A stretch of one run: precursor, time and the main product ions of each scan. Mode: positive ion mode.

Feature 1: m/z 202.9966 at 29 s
82.0139 (372) / 86.0965 (649) / 100.0243 (941) / 117.0656 (30) / 118.0349 (166) / 128.0455 (456) / 132.1017 (225) / 143.0447 (32) / 147.9918 (44) / 154.0249 (45) / 157.1336 (47) / 171.0588 (53) / 179.9809 (999) / 197.9915 (853).

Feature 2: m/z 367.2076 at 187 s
90.9765 (43) / 153.0889 (97) / 161.0548 (82) / 175.0705 (208) / 194.7879 (28) / 219.0966 (72) / 220.1343 (23) / 291.1541 (135) / 337.1964 (89) / 345.4147 (21) / 367.2068 (999).

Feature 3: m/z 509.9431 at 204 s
176.9137 (28) / 327.9837 (401) / 339.9835 (999) / 340.0199 (49) / 353.9984 (242) / 366.0357 (185) / 368.0157 (50) / 382.0298 (352) / 383.0390 (174) / 509.9426 (647).

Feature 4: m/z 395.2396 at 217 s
136.1036 (16) / 153.0884 (121) / 161.0545 (64) / 166.1809 (15) / 169.8352 (17) / 173.0549 (25) / 175.0704 (259) / 210.1634 (16) / 247.1282 (40) / 291.1539 (117) / 309.1675 (23) / 364.3871 (17) / 365.2270 (44) / 395.2385 (999).

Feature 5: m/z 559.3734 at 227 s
144.1914 (17) / 156.2040 (17) / 236.1491 (44) / 237.1532 (27) / 257.2300 (20) / 290.2211 (20) / 523.3505 (48) / 525.3616 (523) / 541.2884 (15) / 541.3636 (321) / 541.4414 (35) / 559.3744 (999).

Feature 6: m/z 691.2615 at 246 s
328.9068 (22) / 459.3295 (25) / 512.1654 (43) / 513.1755 (196) / 523.1609 (73) / 526.1831 (40) / 527.1923 (51) / 555.1824 (43) / 659.2320 (68) / 660.2438 (132) / 673.2507 (47) / 691.2607 (999).

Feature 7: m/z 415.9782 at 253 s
168.0445 (78) / 204.0796 (24) / 233.0842 (166) / 239.1350 (17) / 243.0678 (22) / 246.9254 (32) / 260.0706 (84) / 261.0784 (253) / 288.0653 (85) / 289.0742 (28) / 387.9853 (23) / 397.9695 (41) / 415.9780 (999).

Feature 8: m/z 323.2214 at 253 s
81.0699 (171) / 91.0542 (241) / 105.0698 (148) / 119.0855 (267) / 121.1013 (315) / 131.0857 (216) / 133.1011 (655) / 145.1013 (173) / 147.1169 (385) / 171.1171 (167) / 203.1793 (193) / 213.1640 (503) / 231.1746 (499) / 323.2193 (999).

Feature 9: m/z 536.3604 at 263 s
433.2923 (203) / 449.2872 (999) / 477.2822 (202) / 536.3564 (200).

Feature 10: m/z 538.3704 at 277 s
80.0222 (20) / 118.0853 (25) / 126.9911 (21) / 134.1237 (23) / 140.0688 (29) / 263.0392 (21) / 435.3080 (243) / 451.3031 (999) / 479.2977 (266) / 538.3710 (374).

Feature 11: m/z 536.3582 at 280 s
86.0965 (33) / 104.1070 (999) / 132.1019 (197) / 536.3584 (740).

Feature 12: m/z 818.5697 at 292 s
185.9832 (35) / 391.2788 (203) / 407.2763 (999) / 494.3449 (913) / 764.4348 (41) / 814.7555 (49).

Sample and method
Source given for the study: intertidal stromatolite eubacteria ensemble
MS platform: Q Exactive
Preparation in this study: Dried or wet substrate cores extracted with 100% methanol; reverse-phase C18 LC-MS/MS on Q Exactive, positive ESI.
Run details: core depth: top; method: C18 reverse phase, positive ESI, Q Exactive; material: stromatolite substrate core; extract: methanol (100%)
Study: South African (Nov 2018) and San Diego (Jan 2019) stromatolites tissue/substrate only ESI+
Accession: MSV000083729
